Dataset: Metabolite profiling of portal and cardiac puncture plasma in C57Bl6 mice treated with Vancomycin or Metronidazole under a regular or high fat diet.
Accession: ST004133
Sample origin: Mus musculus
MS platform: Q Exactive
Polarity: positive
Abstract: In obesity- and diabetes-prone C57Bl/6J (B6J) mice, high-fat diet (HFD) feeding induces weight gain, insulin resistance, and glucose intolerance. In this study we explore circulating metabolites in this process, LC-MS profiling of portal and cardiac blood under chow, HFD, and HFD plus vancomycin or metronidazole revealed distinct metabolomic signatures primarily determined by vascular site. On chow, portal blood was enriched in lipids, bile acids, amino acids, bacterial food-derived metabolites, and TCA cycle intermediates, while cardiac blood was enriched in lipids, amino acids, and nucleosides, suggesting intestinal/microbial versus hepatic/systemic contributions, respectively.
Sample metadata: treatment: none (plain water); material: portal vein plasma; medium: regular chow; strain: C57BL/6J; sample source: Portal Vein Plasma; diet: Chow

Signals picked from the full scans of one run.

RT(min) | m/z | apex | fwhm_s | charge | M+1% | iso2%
7.75 | 263.924 | 2.3e5 | 2 | - | - | -
7.75 | 207.206 | 2.2e5 | 2 | - | - | -
7.75 | 330.109 | 5.6e5 | 4 | - | - | -
7.75 | 347.923 | 4.8e5 | 3 | - | - | -
7.75 | 130.122 | 3.0e5 | 5 | - | - | -
7.76 | 223.971 | 1.9e6 | 3 | 1 | 6 | 17
7.76 | 102.054 | 1.8e6 | 2 | - | - | -
7.76 | 584.309 | 1.8e6 | 4 | 1 | 36 | -
7.76 | 331.950 | 2.8e5 | 3 | - | - | -
7.76 | 650.278 | 2.7e5 | 3 | 1 | 41 | -
7.76 | 247.127 | 2.6e5 | 3 | - | - | -
7.76 | 329.913 | 2.4e5 | 3 | - | - | -
7.76 | 180.002 | 2.2e6 | 3 | - | - | -
7.76 | 644.268 | 7.2e5 | 3 | 1 | 30 | -
7.76 | 130.086 | 6.3e5 | 5 | - | - | -
7.76 | 84.044 | 3.2e5 | 3 | - | - | -
7.77 | 130.049 | 2.2e6 | 3 | 1 | 7 | -
7.77 | 207.997 | 1.1e6 | 3 | 1 | 5 | 4
7.77 | 566.317 | 9.9e5 | 4 | 1 | 36 | -
7.77 | 245.952 | 5.9e5 | 3 | - | - | -
7.78 | 192.023 | 3.0e5 | 3 | - | - | -
7.78 | 102.054 | 1.4e6 | 2 | 1 | 8 | -
7.78 | 628.294 | 5.0e5 | 3 | 1 | 35 | -
7.78 | 104.070 | 2.8e5 | 3 | - | - | -
7.79 | 102.127 | 2.4e6 | 12 | - | - | -
7.79 | 548.309 | 1.3e6 | 3 | 1 | 25 | 9
7.79 | 154.097 | 5.1e5 | 3 | - | - | -
7.79 | 164.028 | 4.1e5 | 3 | - | - | -
7.79 | 242.924 | 2.5e5 | 4 | - | - | -
7.79 | 580.276 | 1.1e6 | 3 | 1 | 29 | -
7.79 | 202.118 | 2.6e5 | 4 | - | - | -
7.79 | 376.205 | 3.2e5 | 3 | 2 | 36 | -
7.80 | 150.112 | 1.3e6 | 3 | - | - | -
7.80 | 315.098 | 4.5e5 | 3 | 1 | 10 | -
7.80 | 564.302 | 3.2e5 | 3 | 1 | 34 | -
7.80 | 532.335 | 3.1e5 | 3 | 1 | 30 | -
7.80 | 626.278 | 5.8e5 | 4 | 1 | 31 | -
7.81 | 165.987 | 8.6e5 | 3 | - | - | -
7.82 | 246.168 | 1.8e6 | 4 | 1 | 14 | -
7.82 | 181.961 | 5.3e5 | 3 | - | - | -
7.82 | 610.304 | 3.7e5 | 4 | 1 | 30 | -
7.82 | 86.096 | 9.9e5 | 3 | - | - | -
7.82 | 502.325 | 2.7e5 | 1 | - | - | -
7.82 | 80.024 | 2.7e5 | 2 | - | - | -
7.83 | 88.039 | 4.6e5 | 3 | - | - | -
7.83 | 423.272 | 3.2e5 | 2 | 2 | 28 | -
7.83 | 130.082 | 2.8e5 | 5 | - | - | -
7.83 | 187.021 | 2.4e5 | 2 | - | - | -
7.83 | 175.070 | 2.1e5 | 4 | - | - | -
7.83 | 118.086 | 1.6e6 | 5 | 1 | 9 | -
7.83 | 510.390 | 4.7e5 | 4 | - | - | -
7.83 | 508.337 | 5.9e5 | 4 | 1 | 29 | -
7.83 | 140.999 | 3.0e5 | 23 | - | - | -
7.83 | 465.784 | 2.9e5 | 4 | - | - | -
7.84 | 107.053 | 2.3e5 | 3 | - | - | -
7.84 | 544.323 | 3.2e5 | 2 | - | - | -
7.85 | 602.279 | 5.8e5 | 7 | - | - | -
7.85 | 150.013 | 5.5e5 | 5 | - | - | -
7.85 | 777.981 | 2.8e5 | 2 | 2 | 86 | -
7.85 | 124.082 | 7.3e5 | 4 | - | - | -
7.85 | 523.345 | 6.7e5 | 2 | - | - | -
7.85 | 599.435 | 2.6e5 | 1 | - | - | -
7.85 | 128.106 | 2.2e5 | 6 | - | - | -
7.86 | 586.305 | 8.6e5 | 7 | 1 | 25 | -
7.86 | 465.283 | 6.5e5 | 4 | 1 | 36 | -
7.86 | 540.363 | 5.2e5 | 4 | 1 | 40 | -
7.86 | 245.148 | 2.3e5 | 4 | - | - | -
7.86 | 478.326 | 4.8e5 | 2 | 1 | 21 | -
7.87 | 120.101 | 1.2e6 | 2 | - | - | -
7.87 | 116.106 | 5.7e5 | 3 | - | - | -
7.87 | 765.980 | 2.6e5 | 3 | 2 | 111 | -
7.88 | 508.373 | 8.3e5 | 3 | 1 | 25 | -
7.89 | 120.101 | 1.6e6 | 3 | 1 | 7 | -
7.89 | 105.110 | 5.5e5 | 3 | - | - | -
7.90 | 90.976 | 6.3e5 | 5 | - | - | -
7.90 | 580.240 | 2.2e5 | 4 | - | - | -
7.91 | 102.127 | 2.9e6 | 5 | - | - | -
7.91 | 84.911 | 8.3e5 | 2 | - | - | -
7.92 | 482.321 | 2.2e6 | 4 | 1 | 24 | 5
7.92 | 532.277 | 1.9e6 | 3 | 1 | 26 | -
7.92 | 202.118 | 1.4e6 | 6 | 1 | 10 | -
7.92 | 520.278 | 6.6e5 | 3 | 1 | 26 | 7
7.93 | 516.303 | 1.9e6 | 3 | 1 | 33 | -
7.93 | 645.320 | 2.5e5 | 3 | 1 | 31 | -
7.93 | 584.290 | 2.1e5 | 2 | 1 | 29 | -
7.93 | 504.303 | 8.3e5 | 3 | 1 | 25 | -
7.93 | 627.331 | 4.0e5 | 2 | 1 | 29 | -
7.93 | 697.332 | 2.2e5 | 3 | 1 | 30 | -
7.94 | 84.911 | 9.2e5 | 3 | - | - | -
7.94 | 629.346 | 8.5e5 | 3 | 1 | 33 | -
7.94 | 86.908 | 3.5e5 | 5 | - | - | -
7.94 | 653.346 | 2.8e5 | 3 | 1 | 35 | 16
7.94 | 646.120 | 2.5e5 | 3 | 1 | 26 | -
7.94 | 313.033 | 9.0e5 | 3 | 1 | 10 | -
7.94 | 372.049 | 7.7e5 | 2 | 1 | 11 | 9
7.94 | 348.068 | 7.1e5 | 5 | - | - | -
7.94 | 329.007 | 5.9e5 | 3 | 1 | 9 | -
7.94 | 492.213 | 5.4e5 | 4 | 1 | 25 | -
7.94 | 261.021 | 5.3e5 | 3 | 1 | 7 | -
7.94 | 578.133 | 3.2e5 | 2 | 1 | 22 | -
7.94 | 535.092 | 2.8e5 | 3 | 1 | 21 | -
7.94 | 689.161 | 2.2e5 | 2 | 1 | 24 | -
7.95 | 149.992 | 2.5e6 | 4 | 1 | 3 | 7
7.95 | 165.966 | 9.3e5 | 3 | 1 | 5 | 14
7.95 | 522.354 | 3.2e5 | 5 | - | - | -
7.95 | 492.306 | 2.4e5 | 4 | 1 | 24 | -
7.95 | 356.075 | 2.4e6 | 3 | 1 | 10 | -
7.95 | 245.047 | 1.4e6 | 3 | 1 | 7 | -
7.95 | 615.367 | 5.5e5 | 3 | 1 | 25 | -
7.95 | 467.105 | 4.3e5 | 3 | 1 | 18 | -
7.96 | 520.314 | 7.5e5 | 3 | 1 | 24 | -
7.96 | 546.350 | 3.4e5 | 5 | 1 | 34 | -
7.96 | 504.340 | 1.9e6 | 3 | 1 | 29 | 4
7.96 | 91.051 | 2.6e5 | 3 | - | - | -
7.96 | 120.101 | 1.6e6 | 2 | 1 | 7 | -
7.96 | 131.081 | 2.9e5 | 4 | - | - | -
7.96 | 758.562 | 2.9e5 | 5 | - | - | -
7.97 | 171.148 | 1.1e6 | 4 | - | - | -
7.97 | 601.316 | 3.1e5 | 3 | 1 | 29 | -
7.98 | 118.060 | 7.6e5 | 1 | 1 | 5 | -
7.98 | 468.306 | 3.4e6 | 3 | 1 | 24 | 5
7.98 | 102.127 | 2.9e6 | 2 | 1 | 7 | -
7.98 | 490.288 | 1.8e6 | 3 | 1 | 25 | 3
7.98 | 512.332 | 1.1e6 | 3 | 1 | 29 | 5
7.98 | 81.017 | 4.7e5 | 55 | - | - | -
7.98 | 550.288 | 3.3e5 | 4 | 1 | 28 | -
7.98 | 142.938 | 2.2e5 | 4 | - | - | -
7.98 | 358.206 | 2.2e5 | 11 | - | - | -
7.99 | 506.262 | 8.2e5 | 4 | 1 | 21 | -
7.99 | 534.314 | 6.5e5 | 3 | 1 | 30 | -
7.99 | 156.016 | 6.0e5 | 3 | - | - | -
7.99 | 140.042 | 2.8e5 | 3 | - | - | -
7.99 | 131.117 | 3.4e5 | 3 | - | - | -
8.00 | 355.279 | 1.4e6 | 4 | 1 | 18 | 1
8.00 | 171.185 | 9.1e5 | 116 | - | - | -
8.00 | 445.285 | 3.2e5 | 4 | 2 | 47 | -
8.00 | 474.288 | 3.0e5 | 7 | 2 | 50 | -
8.01 | 487.296 | 4.7e5 | 4 | 2 | 41 | -
8.02 | 90.976 | 4.4e5 | 5 | - | - | -
8.02 | 134.044 | 1.1e6 | 2 | 1 | 6 | -
8.02 | 176.010 | 5.3e5 | 3 | 1 | 8 | 20
8.02 | 160.036 | 5.1e5 | 4 | 1 | 8 | -
8.02 | 173.200 | 3.7e5 | 27 | - | - | -
8.02 | 106.086 | 3.5e5 | 4 | - | - | -
8.02 | 102.127 | 3.2e6 | 3 | - | - | -
8.02 | 114.091 | 1.0e6 | 4 | 1 | 6 | -
8.02 | 134.117 | 4.3e5 | 3 | - | - | -
8.03 | 173.077 | 3.0e5 | 6 | - | - | -
8.03 | 147.112 | 2.7e5 | 4 | - | - | -
8.03 | 100.111 | 2.2e5 | 16 | - | - | -
8.03 | 176.028 | 2.9e5 | 3 | - | - | -
8.04 | 126.091 | 7.5e5 | 4 | - | - | -
8.04 | 254.134 | 2.5e5 | 2 | 1 | 13 | -
8.05 | 233.677 | 2.2e5 | 4 | 2 | 34 | -
8.05 | 143.117 | 1.1e6 | 4 | 1 | 6 | -
8.05 | 334.257 | 6.2e5 | 3 | 1 | 19 | -
8.05 | 177.024 | 5.7e5 | 2 | 1 | 5 | -
8.05 | 429.243 | 3.7e5 | 4 | - | - | -
8.05 | 541.817 | 3.5e5 | 2 | 1 | 18 | -
8.05 | 304.173 | 3.4e5 | 5 | - | - | -
8.05 | 192.998 | 3.1e5 | 2 | - | - | -
8.05 | 214.084 | 2.1e5 | 5 | - | - | -
8.06 | 154.047 | 8.2e5 | 2 | 1 | 7 | -
8.06 | 170.020 | 2.9e5 | 2 | - | - | -
8.06 | 76.039 | 3.8e6 | 1 | - | - | -
8.07 | 259.091 | 1.4e6 | 2 | 1 | 13 | -
8.07 | 204.675 | 2.8e5 | 3 | - | - | -
8.07 | 148.096 | 2.2e5 | 4 | - | - | -
8.08 | 271.031 | 1.1e6 | 2 | 1 | 10 | 7
8.08 | 120.003 | 6.1e5 | 4 | - | - | -
8.08 | 116.034 | 5.6e5 | 2 | - | - | -
8.08 | 86.060 | 3.8e5 | 5 | - | - | -
8.08 | 134.080 | 3.0e5 | 3 | - | - | -
8.08 | 255.057 | 7.7e5 | 2 | 1 | 11 | -
8.08 | 354.137 | 2.5e5 | 3 | - | - | -
8.08 | 88.039 | 2.3e5 | 6 | - | - | -
8.09 | 87.055 | 1.1e6 | 3 | - | - | -
8.09 | 141.000 | 3.1e5 | 12 | - | - | -
8.09 | 421.038 | 2.1e6 | 3 | 1 | 17 | 4
8.09 | 171.075 | 1.2e6 | 3 | 1 | 7 | -
8.09 | 362.153 | 3.6e5 | 3 | - | - | -
8.09 | 786.593 | 2.3e5 | 5 | 1 | 47 | -
8.10 | 478.060 | 7.6e5 | 4 | - | - | -
8.10 | 84.080 | 6.4e5 | 3 | - | - | -
8.10 | 766.036 | 3.4e5 | 3 | 1 | 41 | -
8.10 | 175.070 | 2.4e5 | 5 | - | - | -
8.10 | 454.326 | 2.3e5 | 3 | - | - | -
8.10 | 175.082 | 1.5e6 | 3 | 1 | 7 | 8
8.10 | 427.300 | 3.2e5 | 8 | - | - | -
8.10 | 443.269 | 2.3e5 | 4 | 2 | 45 | -
8.10 | 189.086 | 2.3e5 | 5 | - | - | -
8.10 | 215.065 | 2.2e5 | 3 | - | - | -
8.10 | 171.148 | 1.7e6 | 17 | 1 | 10 | -
8.10 | 315.077 | 1.7e6 | 3 | 1 | 11 | 2
8.10 | 147.021 | 3.9e5 | 3 | - | - | -
8.10 | 162.075 | 2.8e5 | 18 | - | - | -
8.11 | 235.091 | 4.1e5 | 4 | 1 | 7 | -
8.11 | 231.096 | 2.9e5 | 4 | - | - | -
8.11 | 391.064 | 5.1e5 | 8 | 1 | 19 | -
8.11 | 146.080 | 3.3e5 | 5 | - | - | -
8.11 | 496.802 | 2.6e5 | 5 | - | - | -
8.12 | 219.133 | 1.1e6 | 3 | 1 | 11 | -
8.12 | 383.962 | 8.6e5 | 7 | - | - | -
8.12 | 692.010 | 5.5e5 | 6 | - | - | -
8.12 | 176.091 | 3.1e5 | 3 | - | - | -
8.12 | 345.136 | 2.8e5 | 4 | 1 | 11 | -
8.13 | 389.970 | 5.6e5 | 7 | 1 | 13 | -
8.13 | 496.301 | 5.6e5 | 7 | 1 | 21 | -
8.14 | 84.044 | 5.7e5 | 1 | - | - | -
8.14 | 151.096 | 4.3e5 | 27 | - | - | -
8.14 | 323.999 | 4.8e5 | 7 | - | - | -
8.14 | 102.127 | 2.7e6 | 2 | - | - | -
8.14 | 712.987 | 4.7e5 | 5 | - | - | -
8.14 | 365.993 | 4.1e5 | 6 | - | - | -
8.14 | 239.147 | 2.1e5 | 20 | - | - | -
8.15 | 302.017 | 2.8e6 | 16 | 1 | 10 | 1
8.15 | 708.032 | 8.9e5 | 6 | 1 | 33 | -
8.15 | 368.992 | 6.1e5 | 7 | - | - | -
8.15 | 363.033 | 5.3e5 | 13 | - | - | -
8.15 | 169.057 | 1.5e6 | 1 | - | - | -
8.15 | 691.005 | 1.5e6 | 6 | - | - | -
8.15 | 110.026 | 7.1e5 | 3 | - | - | -
8.16 | 84.044 | 2.0e6 | 2 | - | - | -
8.16 | 467.298 | 2.6e5 | 4 | 2 | 57 | -
8.16 | 300.022 | 2.3e5 | 6 | - | - | -
8.17 | 151.143 | 2.8e6 | 3 | 1 | 6 | -
8.17 | 379.143 | 3.3e5 | 3 | - | - | -
8.17 | 70.065 | 6.8e5 | 1 | - | - | -
8.18 | 127.049 | 1.2e6 | 4 | 1 | 10 | -
8.18 | 509.309 | 2.7e5 | 2 | - | - | -
8.18 | 494.080 | 3.5e5 | 2 | - | - | -
8.18 | 174.148 | 2.2e5 | 3 | - | - | -
8.19 | 117.073 | 3.0e6 | 1 | - | - | -
8.19 | 148.073 | 1.9e6 | 5 | - | - | -
8.19 | 116.065 | 4.2e5 | 4 | - | - | -
8.19 | 101.070 | 2.0e6 | 5 | - | - | -
8.19 | 514.058 | 1.2e6 | 4 | 1 | 22 | -
8.19 | 490.080 | 5.2e5 | 4 | 1 | 14 | -
8.20 | 84.044 | 3.7e6 | 4 | - | - | -
8.20 | 219.096 | 1.3e6 | 4 | - | - | -
8.20 | 185.031 | 7.4e5 | 4 | - | - | -
8.20 | 638.142 | 1.1e6 | 3 | 1 | 27 | 6
8.20 | 116.065 | 1.1e6 | 4 | - | - | -
8.20 | 152.031 | 7.6e5 | 3 | - | - | -
8.20 | 191.039 | 7.5e5 | 4 | - | - | -
8.20 | 116.066 | 7.4e5 | 1 | - | - | -
8.21 | 161.091 | 1.3e6 | 6 | 1 | 7 | -
8.21 | 244.586 | 1.2e6 | 3 | 2 | 22 | -
8.21 | 159.076 | 1.1e6 | 10 | - | - | -
8.21 | 660.124 | 3.5e5 | 3 | - | - | -
8.21 | 102.054 | 3.2e5 | 5 | - | - | -
8.21 | 290.158 | 6.7e5 | 3 | 1 | 21 | -
8.21 | 488.164 | 4.0e5 | 3 | 1 | 35 | -
8.21 | 242.021 | 2.5e5 | 5 | - | - | -
8.22 | 151.047 | 6.8e5 | 4 | - | - | -
8.22 | 132.101 | 8.8e5 | 5 | - | - | -
8.23 | 203.138 | 5.3e5 | 3 | - | - | -
8.23 | 607.138 | 4.3e5 | 3 | 1 | 37 | -
8.23 | 461.070 | 3.1e6 | 4 | 1 | 20 | -
8.23 | 231.132 | 4.9e5 | 4 | - | - | -
8.23 | 483.052 | 4.7e5 | 3 | 1 | 27 | -
8.23 | 576.131 | 2.4e5 | 3 | - | - | -
8.24 | 459.074 | 2.4e5 | 3 | - | - | -
8.24 | 247.165 | 1.2e6 | 10 | - | - | -
8.25 | 104.106 | 2.0e6 | 1 | - | - | -
8.25 | 117.067 | 8.9e5 | 4 | - | - | -
8.25 | 241.104 | 2.8e5 | 4 | - | - | -
8.26 | 160.034 | 3.1e5 | 3 | - | - | -
8.26 | 303.021 | 2.6e5 | 6 | - | - | -
8.26 | 146.117 | 5.0e5 | 3 | - | - | -
8.26 | 144.101 | 4.2e5 | 3 | - | - | -
8.27 | 240.100 | 1.6e6 | 4 | - | - | -
8.27 | 220.018 | 1.1e6 | 6 | - | - | -
8.27 | 518.816 | 3.9e5 | 5 | 2 | 43 | -
8.27 | 346.024 | 3.7e5 | 4 | - | - | -
8.27 | 360.135 | 3.8e5 | 3 | 1 | 25 | -
8.27 | 222.015 | 3.5e5 | 6 | - | - | -
8.27 | 173.091 | 1.1e6 | 6 | 1 | 9 | -
8.27 | 172.058 | 6.5e5 | 3 | - | - | -
8.27 | 139.020 | 5.3e5 | 3 | - | - | -
8.27 | 512.332 | 3.1e5 | 4 | 1 | 28 | -
8.28 | 518.314 | 8.3e5 | 9 | 1 | 20 | -
8.28 | 169.031 | 4.1e5 | 3 | 1 | 9 | -
8.28 | 217.128 | 1.3e6 | 3 | - | - | -
8.28 | 389.970 | 4.3e5 | 7 | - | - | -
8.28 | 130.086 | 4.1e5 | 3 | - | - | -
8.28 | 531.057 | 2.6e5 | 3 | 1 | 28 | -
8.29 | 70.065 | 2.0e6 | 1 | - | - | -
8.29 | 207.164 | 2.3e5 | 3 | - | - | -
8.29 | 117.102 | 6.4e5 | 4 | - | - | -
8.29 | 187.107 | 4.5e5 | 3 | - | - | -
8.30 | 712.987 | 2.7e5 | 8 | 1 | 41 | -
8.30 | 191.102 | 1.3e6 | 3 | - | - | -
8.30 | 293.096 | 9.9e5 | 5 | 1 | 14 | -
8.31 | 315.077 | 4.1e5 | 5 | - | - | -
8.31 | 249.106 | 3.6e5 | 3 | - | - | -
8.31 | 100.075 | 2.2e5 | 13 | - | - | -
8.31 | 130.049 | 3.4e6 | 3 | - | - | -
8.33 | 207.205 | 4.0e5 | 3 | - | - | -
8.33 | 105.103 | 1.7e6 | 4 | 1 | 10 | -
8.34 | 148.113 | 2.9e5 | 5 | - | - | -
8.35 | 199.156 | 4.2e5 | 3 | - | - | -
8.35 | 118.064 | 2.4e5 | 35 | - | - | -
8.35 | 141.958 | 9.2e5 | 16 | - | - | -
8.35 | 230.094 | 3.0e5 | 3 | - | - | -
8.36 | 175.107 | 9.9e5 | 3 | 1 | 7 | -
8.36 | 190.106 | 7.6e5 | 5 | - | - | -
8.37 | 246.089 | 1.2e6 | 3 | 1 | 17 | -
8.38 | 182.984 | 1.7e6 | 21 | - | - | -
8.38 | 193.149 | 2.4e5 | 3 | - | - | -
8.39 | 385.289 | 4.1e5 | 7 | - | - | -
8.39 | 133.079 | 3.7e6 | 1 | - | - | -
8.39 | 276.142 | 1.1e6 | 3 | 1 | 13 | -
8.39 | 357.294 | 1.0e6 | 3 | 1 | 18 | -
8.39 | 240.179 | 2.1e5 | 4 | - | - | -
8.39 | 179.151 | 4.0e5 | 3 | - | - | -
8.40 | 540.327 | 1.2e6 | 6 | 2 | 57 | -
8.40 | 161.129 | 2.4e5 | 4 | - | - | -
8.40 | 297.142 | 4.9e5 | 5 | 1 | 28 | -
8.41 | 133.073 | 2.0e6 | 2 | - | - | -
8.42 | 102.127 | 2.7e6 | 5 | - | - | -
8.42 | 144.981 | 2.6e5 | 17 | - | - | -
8.42 | 541.330 | 2.4e5 | 5 | 2 | 45 | -
8.42 | 143.958 | 5.1e5 | 10 | - | - | -
8.42 | 132.066 | 3.8e5 | 1 | - | - | -
8.42 | 123.080 | 2.9e5 | 5 | - | - | -
8.42 | 111.020 | 2.4e5 | 4 | - | - | -
8.43 | 131.533 | 3.4e5 | 2 | - | - | -
8.43 | 133.073 | 3.5e6 | 1 | - | - | -
8.44 | 184.984 | 3.6e6 | 10 | - | - | -
8.44 | 142.990 | 2.3e5 | 9 | - | - | -
8.44 | 90.054 | 2.9e6 | 2 | - | - | -
8.44 | 264.141 | 5.2e5 | 5 | - | - | -
8.45 | 416.195 | 1.9e6 | 3 | 1 | 18 | -
8.45 | 477.076 | 7.8e5 | 4 | 1 | 21 | -
8.45 | 176.040 | 5.2e5 | 4 | - | - | -
8.45 | 525.282 | 4.2e5 | 2 | 1 | 17 | -
8.45 | 678.330 | 2.9e5 | 2 | - | - | -
8.45 | 126.054 | 2.2e5 | 5 | - | - | -
8.45 | 170.032 | 2.2e6 | 4 | 1 | 6 | 6
8.45 | 547.264 | 4.9e5 | 3 | 1 | 13 | -
8.45 | 234.000 | 4.2e5 | 3 | - | - | -
8.45 | 161.969 | 2.7e5 | 9 | - | - | -
8.45 | 163.122 | 2.4e5 | 4 | - | - | -
8.45 | 185.988 | 2.2e5 | 4 | - | - | -
8.46 | 90.054 | 2.7e6 | 1 | 1 | 2 | -
8.46 | 114.066 | 8.9e5 | 6 | - | - | -
8.46 | 205.081 | 6.1e5 | 4 | - | - | -
8.46 | 231.096 | 5.3e5 | 4 | - | - | -
8.46 | 140.999 | 4.2e5 | 42 | - | - | -
8.46 | 180.571 | 3.4e5 | 4 | - | - | -
8.46 | 141.982 | 2.4e5 | 10 | - | - | -
8.46 | 139.987 | 5.3e5 | 10 | - | - | -
8.46 | 145.954 | 3.5e5 | 9 | - | - | -
8.47 | 134.083 | 3.3e5 | 5 | - | - | -
8.47 | 188.977 | 2.1e5 | 9 | - | - | -
8.47 | 90.054 | 2.3e6 | 2 | - | - | -
8.47 | 186.980 | 1.5e6 | 10 | - | - | -
8.48 | 140.995 | 6.2e5 | 11 | - | - | -
8.48 | 132.101 | 3.4e5 | 5 | - | - | -
8.48 | 228.006 | 2.5e5 | 5 | - | - | -
8.48 | 518.314 | 2.5e5 | 3 | - | - | -
8.48 | 135.101 | 2.5e5 | 24 | - | - | -
8.48 | 226.011 | 5.0e5 | 11 | - | - | -
8.48 | 172.058 | 2.3e5 | 2 | - | - | -
8.49 | 349.015 | 5.0e5 | 11 | - | - | -
8.49 | 491.204 | 4.3e5 | 3 | 1 | 28 | -
8.50 | 190.118 | 3.4e5 | 4 | - | - | -
8.50 | 360.135 | 1.5e6 | 5 | 1 | 21 | -
8.50 | 257.201 | 1.2e6 | 4 | 1 | 6 | -
8.51 | 189.122 | 1.2e6 | 4 | - | - | -
8.51 | 521.102 | 3.1e5 | 3 | - | - | -
8.51 | 307.170 | 2.6e5 | 3 | - | - | -
8.51 | 177.099 | 2.2e5 | 4 | - | - | -
8.52 | 132.072 | 4.6e5 | 1 | - | - | -
8.52 | 257.703 | 2.9e5 | 4 | - | - | -
8.52 | 217.103 | 2.1e5 | 15 | - | - | -
8.52 | 102.127 | 2.8e6 | 3 | - | - | -
8.52 | 133.080 | 1.9e6 | 2 | - | - | -
8.52 | 375.713 | 1.8e6 | 5 | 2 | 44 | -
8.52 | 292.203 | 9.9e5 | 5 | 2 | 32 | -
8.52 | 113.070 | 2.3e5 | 4 | - | - | -
8.53 | 562.339 | 1.4e6 | 9 | 2 | 57 | -
8.53 | 151.096 | 4.6e5 | 31 | - | - | -
8.53 | 214.058 | 1.2e6 | 3 | 1 | 8 | 8
8.53 | 139.122 | 4.1e5 | 62 | - | - | -
8.55 | 102.127 | 2.7e6 | 2 | - | - | -
8.55 | 146.080 | 6.3e5 | 4 | - | - | -
8.55 | 175.107 | 3.6e6 | 4 | 1 | 8 | -
8.55 | 197.089 | 8.1e5 | 3 | - | - | -
8.55 | 387.305 | 3.7e5 | 3 | 1 | 23 | -
8.55 | 213.062 | 2.8e5 | 3 | - | - | -
8.55 | 301.209 | 2.7e5 | 5 | 2 | 37 | -
8.59 | 194.095 | 2.7e5 | 4 | 2 | 28 | -
8.60 | 148.096 | 1.2e6 | 4 | 1 | 6 | -
8.60 | 609.251 | 7.0e5 | 3 | 1 | 44 | 9
8.60 | 288.103 | 5.5e5 | 4 | 1 | 19 | -
8.60 | 343.085 | 4.6e5 | 4 | 1 | 17 | 9
8.60 | 327.111 | 4.5e5 | 3 | 1 | 23 | -
8.60 | 154.067 | 4.5e5 | 4 | 2 | 20 | -
